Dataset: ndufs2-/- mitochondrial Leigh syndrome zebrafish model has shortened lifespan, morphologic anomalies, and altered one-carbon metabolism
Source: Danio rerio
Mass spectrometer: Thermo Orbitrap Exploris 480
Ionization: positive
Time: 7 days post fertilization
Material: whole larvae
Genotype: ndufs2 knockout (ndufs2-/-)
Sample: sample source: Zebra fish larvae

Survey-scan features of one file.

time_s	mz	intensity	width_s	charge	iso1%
517	278.143	1.8e7	10	1	5
517	259.129	6.2e6	9	1	11
517	399.145	5.7e6	11	1	17
517	283.046	3.9e6	9	1	5
517	384.116	3.5e6	13	1	18
519	212.043	8.8e6	6	-	-
520	122.081	2.9e7	20	-	-
520	173.021	3.6e6	9	-	-
520	202.048	2.7e6	9	-	-
521	142.027	2.4e7	7	-	-
521	962.329	2.5e6	22	-	-
523	184.074	2.9e7	9	-	-
523	353.063	7.2e6	11	1	8
523	1154.293	4.5e6	20	-	-
523	1154.092	4.4e6	21	-	-
523	1153.892	2.3e6	14	2	183
523	1048.993	1.8e6	9	-	-
524	1049.084	3.3e6	13	1	19
524	1153.992	3.3e6	16	-	-
524	961.744	2.3e6	14	3	207
524	564.099	2.1e6	9	-	-
524	1068.634	2.0e6	10	-	-
524	775.135	1.9e6	9	-	-
526	212.043	6.3e8	6	1	0
526	423.080	9.8e7	9	1	8
526	184.074	3.7e7	9	-	-
526	634.115	2.1e7	7	1	11
526	114.066	1.7e7	9	-	-
526	845.152	8.5e6	9	1	18
526	1049.358	7.7e6	16	-	-
526	213.040	7.3e6	10	-	-
526	1049.266	6.5e6	19	-	-
526	1049.449	6.2e6	20	-	-
526	961.911	5.7e6	14	-	-
526	1049.540	5.6e6	23	-	-
526	961.995	5.3e6	21	-	-
526	1049.175	5.0e6	17	-	-
526	1049.631	4.9e6	14	-	-
526	1154.193	4.2e6	21	-	-
526	961.828	4.1e6	7	3	129
526	445.062	3.0e6	13	-	-
526	1049.813	3.0e6	14	-	-
526	216.015	2.9e6	16	-	-
526	1049.905	2.0e6	9	-	-
526	1068.543	1.9e6	11	-	-
527	213.047	2.7e7	9	1	1
527	132.077	9.0e6	13	1	4
527	302.099	8.3e6	9	1	11
527	962.246	4.1e6	14	-	-
527	234.025	4.1e6	14	-	-
527	195.017	3.8e6	10	-	-
527	1049.722	3.2e6	19	-	-
527	1056.188	3.1e6	7	1	29
527	194.033	2.9e6	10	-	-
527	1154.594	2.3e6	23	-	-
527	249.999	2.0e6	16	-	-
529	223.075	6.4e6	4	-	-
529	212.047	4.3e6	11	1	23
529	212.048	2.9e6	9	-	-
529	263.124	1.9e6	10	-	-
529	270.097	1.9e6	10	-	-
530	1154.493	3.5e6	19	-	-
530	819.126	2.3e6	11	1	22
531	223.075	1.2e7	9	1	6
533	184.074	2.2e7	7	-	-
533	114.066	1.9e7	16	1	6
533	608.090	5.8e6	14	1	21
533	324.060	2.3e6	11	1	12
534	250.093	4.7e6	11	-	-
534	205.155	3.3e6	34	-	-
534	560.091	1.9e6	10	1	16
536	293.098	1.7e7	4	1	13
536	114.066	1.6e7	4	-	-
536	349.055	5.0e6	11	1	11
536	1135.086	2.4e6	47	-	-
536	186.076	2.4e6	14	1	8
536	268.093	1.9e6	9	1	13
537	204.087	4.6e6	13	1	9
539	122.081	1.5e7	7	-	-
540	1134.786	3.6e6	40	-	-
540	1031.806	3.2e6	33	-	-
540	1031.715	2.9e6	39	-	-
540	329.110	2.7e6	10	1	11
540	1134.585	2.3e6	39	-	-
540	1031.533	2.3e6	41	-	-
541	428.037	5.2e6	10	1	11
541	118.086	3.9e6	7	-	-
543	1134.886	3.2e6	47	-	-
543	1134.685	2.9e6	49	-	-
546	122.081	1.4e7	4	-	-
547	1031.897	2.3e6	36	-	-
547	291.130	2.2e6	10	1	11
549	118.086	3.9e6	7	-	-
549	294.076	3.0e6	11	1	9
553	122.081	1.6e7	10	-	-
553	243.027	3.2e6	10	1	6
553	1031.624	2.7e6	39	-	-
556	219.006	3.1e6	11	1	7
559	242.642	1.9e6	14	2	21
561	122.081	2.2e7	10	-	-
561	427.096	2.3e6	11	1	15
563	315.081	1.8e6	20	1	11
564	118.086	4.2e6	37	-	-
564	584.090	2.4e6	6	-	-
564	287.088	2.0e6	6	1	13
567	333.094	3.9e6	10	1	13
567	324.060	1.9e6	10	1	11
569	405.010	9.7e6	10	1	10
569	584.090	3.1e6	6	1	15
570	122.081	1.8e7	19	-	-
573	114.066	8.7e6	16	-	-
573	212.096	5.8e6	7	1	8
573	225.016	2.9e6	10	1	7
574	529.973	4.5e7	4	-	-
574	184.074	3.8e6	32	-	-
576	790.004	2.2e6	10	1	27
577	509.001	2.9e6	16	-	-
577	627.950	2.6e6	17	1	18
579	165.051	6.0e6	16	1	7
579	201.072	1.8e6	19	1	12
580	508.004	1.6e8	17	1	10
580	529.973	9.6e7	13	1	17
580	571.000	3.6e7	14	1	18
580	589.010	2.4e7	14	1	16
580	1036.970	1.7e7	13	1	28
580	1015.001	8.7e6	13	1	20
580	1058.939	4.6e6	13	1	59
580	181.029	3.3e6	17	1	8
580	586.977	3.2e6	13	1	14
581	183.062	6.9e6	19	1	15
583	551.955	2.9e6	23	1	13
583	136.062	2.8e6	21	1	8
587	248.077	1.9e6	17	1	12
590	613.160	3.1e7	6	-	-
590	114.066	7.7e6	16	-	-
590	615.156	2.6e6	6	1	33
592	122.081	1.7e7	14	-	-
593	480.140	3.7e6	11	1	15
594	614.164	8.6e6	11	1	14
597	156.077	3.5e6	10	1	7
597	635.142	2.5e6	11	1	21
597	206.152	2.3e6	6	-	-
602	122.081	1.8e7	7	-	-
604	206.152	6.6e6	7	1	3
606	122.081	1.8e7	30	-	-
606	156.077	2.6e6	6	-	-
609	118.086	4.2e6	22	-	-
615	206.152	1.0e7	20	2	24
622	293.099	6.6e6	29	-	-
625	118.086	4.9e6	29	-	-
626	114.066	4.5e6	12	-	-
633	484.977	1.3e7	13	1	10
633	547.973	4.8e6	13	1	14
633	502.003	4.1e6	13	1	8
633	506.946	3.4e6	13	1	10
633	506.959	2.0e6	13	-	-
643	203.151	5.6e6	6	-	-
643	505.962	2.8e6	9	1	9
645	483.993	7.2e6	14	1	11
646	746.100	2.7e6	14	1	22
649	122.081	1.5e7	19	-	-
653	203.151	1.3e7	11	1	9
653	156.077	2.2e6	23	-	-
656	118.086	4.7e6	21	-	-
658	203.151	1.1e7	7	-	-
663	114.066	4.6e6	14	-	-
666	118.086	4.4e6	13	-	-
671	523.999	1.5e7	7	1	12
671	357.250	1.0e7	7	-	-
671	189.160	5.1e6	7	-	-
671	179.129	2.1e6	9	-	-
672	563.979	4.6e6	13	1	15
673	545.968	1.9e6	14	1	14
675	122.081	9.7e6	7	-	-
675	369.250	2.1e6	23	1	18
676	179.129	3.6e6	6	1	2
678	122.081	1.1e7	23	-	-
679	114.066	4.1e6	9	-	-
681	189.160	9.4e6	16	1	9
681	179.129	4.3e6	11	2	17
683	357.250	2.3e7	13	1	18
685	122.081	7.9e6	7	-	-
685	405.010	2.3e6	13	1	8
688	114.066	4.5e6	14	-	-
692	122.081	6.9e6	9	-	-
695	133.097	1.8e6	16	1	5
705	118.086	4.6e6	13	-	-
711	122.081	8.5e6	23	-	-
711	114.066	4.4e6	25	-	-
719	118.086	3.6e6	17	-	-
721	255.098	3.0e6	16	1	12
734	114.066	4.1e6	10	-	-
740	114.066	5.0e6	13	-	-
741	118.086	4.4e6	26	-	-
741	147.113	3.2e6	4	-	-
742	665.129	8.2e6	9	1	25
742	170.129	2.1e6	91	1	8
744	322.077	6.6e7	10	1	0
744	344.059	4.3e7	10	1	12
744	360.033	2.3e7	9	1	13
